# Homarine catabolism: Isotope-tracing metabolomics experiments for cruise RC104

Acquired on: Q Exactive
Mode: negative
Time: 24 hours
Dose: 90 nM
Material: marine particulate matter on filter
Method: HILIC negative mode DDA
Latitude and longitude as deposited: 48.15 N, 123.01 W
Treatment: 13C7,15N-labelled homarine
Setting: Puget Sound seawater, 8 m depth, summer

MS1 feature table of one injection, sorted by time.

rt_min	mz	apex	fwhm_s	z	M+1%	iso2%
17.09	302.8657	2.0e4	50	-	-	-
17.11	108.0191	6.6e4	38	-	-	-
17.14	61.1148	6.1e4	6	-	-	-
17.14	61.0153	1.8e4	41	-	-	-
17.14	143.0353	1.6e4	23	-	-	-
17.14	254.9260	1.4e4	13	-	-	-
17.18	95.9789	4.8e4	369	-	-	-
17.18	394.8510	1.7e4	53	-	-	-
17.24	171.0668	1.1e5	54	-	-	-
17.24	135.0301	3.6e4	8	-	-	-
17.24	99.0551	1.9e4	21	-	-	-
17.24	196.0623	1.9e4	42	-	-	-
17.24	290.8662	1.8e4	31	-	-	-
17.24	121.0589	1.7e4	12	-	-	-
17.24	212.1229	1.7e4	67	-	-	-
17.24	61.0255	1.6e4	15	-	-	-
17.24	169.0511	1.4e4	26	-	-	-
17.27	214.9332	4.4e4	155	-	-	-
17.27	118.0035	1.7e4	144	-	-	-
17.27	172.9571	1.4e4	60	-	-	-
17.29	61.1149	7.3e4	25	-	-	-
17.29	274.8811	1.9e4	34	-	-	-
17.29	303.8615	1.7e4	14	-	-	-
17.31	121.0283	3.5e4	31	-	-	-
17.33	94.9630	4.7e4	135	-	-	-
17.33	335.8517	1.9e4	53	-	-	-
17.36	158.0715	1.9e4	19	-	-	-
17.36	158.0158	1.4e4	17	-	-	-
17.38	61.0004	8.7e4	5	-	-	-
17.38	137.0346	6.6e4	74	-	-	-
17.38	76.9868	3.8e4	5	-	-	-
17.38	104.0242	3.5e4	21	-	-	-
17.38	160.0620	3.1e4	12	-	-	-
17.38	200.0936	3.0e4	8	-	-	-
17.38	84.0272	2.9e4	9	-	-	-
17.38	225.0888	2.4e4	83	-	-	-
17.38	176.0458	2.3e4	62	-	-	-
17.38	92.0322	2.1e4	15	-	-	-
17.38	232.0836	1.8e4	13	-	-	-
17.38	164.0650	1.8e4	9	-	-	-
17.38	215.0824	1.6e4	14	-	-	-
17.38	217.0725	1.6e4	29	-	-	-
17.38	149.0540	1.6e4	47	-	-	-
17.38	177.0409	1.5e4	85	-	-	-
17.38	131.0433	1.5e4	19	-	-	-
17.38	211.0732	1.4e4	9	-	-	-
17.38	172.0701	1.4e4	13	-	-	-
17.38	136.0142	1.4e4	9	-	-	-
17.40	244.9032	3.5e4	17	-	-	-
17.40	112.9361	2.0e4	19	-	-	-
17.42	61.0361	4.0e4	27	-	-	-
17.42	61.0031	1.6e4	29	-	-	-
17.42	182.9548	1.4e4	55	-	-	-
17.44	212.1327	3.0e4	20	-	-	-
17.44	188.0571	2.3e4	26	-	-	-
17.44	204.0883	2.3e4	34	-	-	-
17.44	108.0443	1.7e4	14	-	-	-
17.44	125.0709	1.7e4	31	-	-	-
17.46	238.8885	3.8e4	138	-	-	-
17.46	277.8894	2.6e4	10	-	-	-
17.46	147.0553	1.7e4	40	-	-	-
17.46	241.0840	1.7e4	21	-	-	-
17.46	185.0462	1.6e4	9	-	-	-
17.48	264.8997	3.5e4	14	-	-	-
17.48	294.8770	3.1e4	21	-	-	-
17.48	61.0146	1.6e4	13	-	-	-
17.48	253.9024	1.6e4	24	-	-	-
17.50	313.8616	1.5e4	15	-	-	-
17.50	152.9262	1.5e4	27	-	-	-
17.53	61.0028	1.7e4	43	-	-	-
17.53	230.1043	1.7e4	43	-	-	-
17.53	292.8576	1.5e4	11	-	-	-
17.55	382.8171	1.9e4	66	-	-	-
17.55	192.9191	1.5e4	47	-	-	-
17.58	262.9073	7.9e4	180	-	-	-
17.58	61.9981	2.6e4	41	-	-	-
17.58	162.0300	1.8e4	20	-	-	-
17.58	71.0126	1.6e4	81	-	-	-
17.58	97.0031	1.5e4	22	-	-	-
17.60	212.0182	3.5e4	36	-	-	-
17.60	162.0776	2.1e4	59	-	-	-
17.62	186.0778	7.4e4	53	-	-	-
17.62	161.0824	3.0e4	29	-	-	-
17.62	191.0933	2.6e4	37	-	-	-
17.62	203.0932	2.6e4	29	-	-	-
17.62	156.0557	2.6e4	11	-	-	-
17.62	228.0886	2.5e4	14	-	-	-
17.62	61.0155	2.3e4	37	-	-	-
17.62	180.0770	2.0e4	32	-	-	-
17.62	96.9105	1.9e4	47	-	-	-
17.62	176.0570	1.7e4	22	-	-	-
17.62	108.0321	1.4e4	6	-	-	-
17.65	90.0085	6.0e4	19	-	-	-
17.65	202.0728	3.8e4	41	-	-	-
17.65	296.8829	3.6e4	128	-	-	-
17.65	117.0195	3.2e4	19	-	-	-
17.65	210.0778	1.9e4	26	-	-	-
17.65	203.0570	1.7e4	14	-	-	-
17.65	137.0540	1.6e4	24	-	-	-
17.65	96.0442	1.6e4	8	-	-	-
17.67	61.0009	1.1e5	12	-	-	-
17.67	252.8922	4.8e4	48	-	-	-
17.67	165.0773	3.2e4	17	-	-	-
17.67	79.0289	1.6e4	30	-	-	-
17.67	143.0353	1.6e4	12	-	-	-
17.67	148.0618	1.4e4	29	-	-	-
17.67	123.0664	1.4e4	11	-	-	-
17.69	327.8630	2.2e4	24	-	-	-
17.69	237.1241	2.1e4	37	-	-	-
17.69	188.0934	1.3e4	18	-	-	-
17.71	61.1149	9.6e4	6	-	-	-
17.71	212.8740	5.2e4	8	-	-	-
17.71	211.2798	4.6e4	8	-	-	-
17.73	141.0004	6.8e4	28	-	-	-
17.75	122.0712	2.2e4	22	-	-	-
17.75	150.9371	1.9e4	84	-	-	-
17.77	274.8809	2.3e4	10	-	-	-
17.80	164.9385	1.1e5	280	-	-	-
17.80	362.8550	2.2e4	75	-	-	-
17.80	192.9190	1.6e4	82	-	-	-
17.80	135.0348	1.3e4	14	-	-	-
17.82	347.8591	1.8e4	51	-	-	-
17.82	172.9760	1.8e4	108	-	-	-
17.84	61.0163	3.0e4	11	-	-	-
17.87	327.8629	2.7e4	33	-	-	-
17.87	261.8913	1.7e4	89	-	-	-
17.87	284.2676	1.6e4	35	-	-	-
17.87	338.8596	1.5e4	18	-	-	-
17.89	76.9867	3.4e4	12	-	-	-
17.89	110.0235	2.9e4	8	-	-	-
17.89	206.1624	1.6e4	32	-	-	-
17.89	169.0510	1.5e4	14	-	-	-
17.91	138.0662	6.9e4	73	-	-	-
17.91	166.0613	4.6e4	55	-	-	-
17.91	126.0297	2.6e4	14	-	-	-
17.91	158.0350	1.9e4	88	-	-	-
17.93	256.8903	1.1e5	483	-	-	-
17.93	211.2791	4.4e4	22	-	-	-
17.93	212.0169	3.7e4	93	-	-	-
17.93	247.9117	2.7e4	26	-	-	-
17.93	249.8837	2.3e4	14	-	-	-
17.93	212.1228	1.5e4	27	-	-	-
17.95	285.8781	3.1e4	13	-	-	-
17.95	61.0365	2.4e4	17	-	-	-
17.95	394.8509	1.8e4	28	-	-	-
17.97	61.1149	8.4e4	10	-	-	-
17.97	157.1224	4.6e4	198	-	-	-
17.97	211.9171	3.3e4	71	-	-	-
17.97	132.8668	1.8e4	30	-	-	-
17.99	141.0003	6.9e4	11	-	-	-
17.99	292.8575	1.4e4	8	-	-	-
18.01	61.0162	2.4e4	9	-	-	-
18.01	94.9125	1.8e4	30	-	-	-
18.01	84.0442	1.4e4	87	-	-	-
18.03	203.0571	1.7e4	9	-	-	-
18.06	150.0299	4.2e4	16	-	-	-
18.06	115.0290	1.8e4	104	-	-	-
18.06	168.0769	1.6e4	21	-	-	-
18.06	196.0622	1.5e4	15	-	-	-
18.06	127.0138	1.4e4	26	-	-	-
18.10	61.9981	2.2e4	8	-	-	-
18.10	335.8518	2.2e4	38	-	-	-
18.10	199.1696	1.8e4	179	-	-	-
18.13	172.9162	3.1e4	199	-	-	-
18.15	61.1149	8.6e4	7	-	-	-
18.15	344.8515	2.3e4	8	-	-	-
18.15	61.0255	2.0e4	13	-	-	-
18.15	149.9617	2.0e4	122	-	-	-
18.15	108.0321	1.5e4	17	-	-	-
18.17	141.0003	7.1e4	20	-	-	-
18.17	61.0169	4.1e4	12	-	-	-
18.17	121.0283	3.7e4	59	-	-	-
18.17	305.8741	2.3e4	33	-	-	-
18.17	294.9036	1.6e4	50	-	-	-
18.17	291.8688	1.5e4	22	-	-	-
18.17	300.9047	1.4e4	20	-	-	-
18.19	155.0452	1.6e4	54	-	-	-
18.21	127.0501	3.9e4	15	-	-	-
18.21	232.0836	1.8e4	42	-	-	-
18.21	217.0725	1.7e4	33	-	-	-
18.21	96.0442	1.4e4	27	-	-	-
18.23	61.0007	1.2e5	12	-	-	-
18.23	288.8866	3.6e4	32	-	-	-
18.26	180.9573	7.0e4	250	-	-	-
18.26	255.9007	2.6e4	32	-	-	-
18.26	159.0303	2.1e4	49	-	-	-
18.26	141.0659	1.9e4	40	-	-	-
18.26	230.1043	1.4e4	19	-	-	-
18.28	159.0667	1.2e5	35	-	-	-
18.28	121.0395	1.1e5	24	-	-	-
18.28	97.0395	8.8e4	93	-	-	-
18.28	162.0663	8.5e4	31	1	11	-
18.28	90.0085	8.5e4	8	-	-	-
18.28	160.0507	6.9e4	17	-	-	-
18.28	135.0553	6.3e4	14	-	-	-
18.28	177.0774	5.9e4	92	-	-	-
18.28	172.0620	5.7e4	30	-	-	-
18.28	133.0396	5.4e4	18	-	-	-
18.28	173.0460	5.0e4	32	-	-	-
18.28	198.0780	5.0e4	15	-	-	-
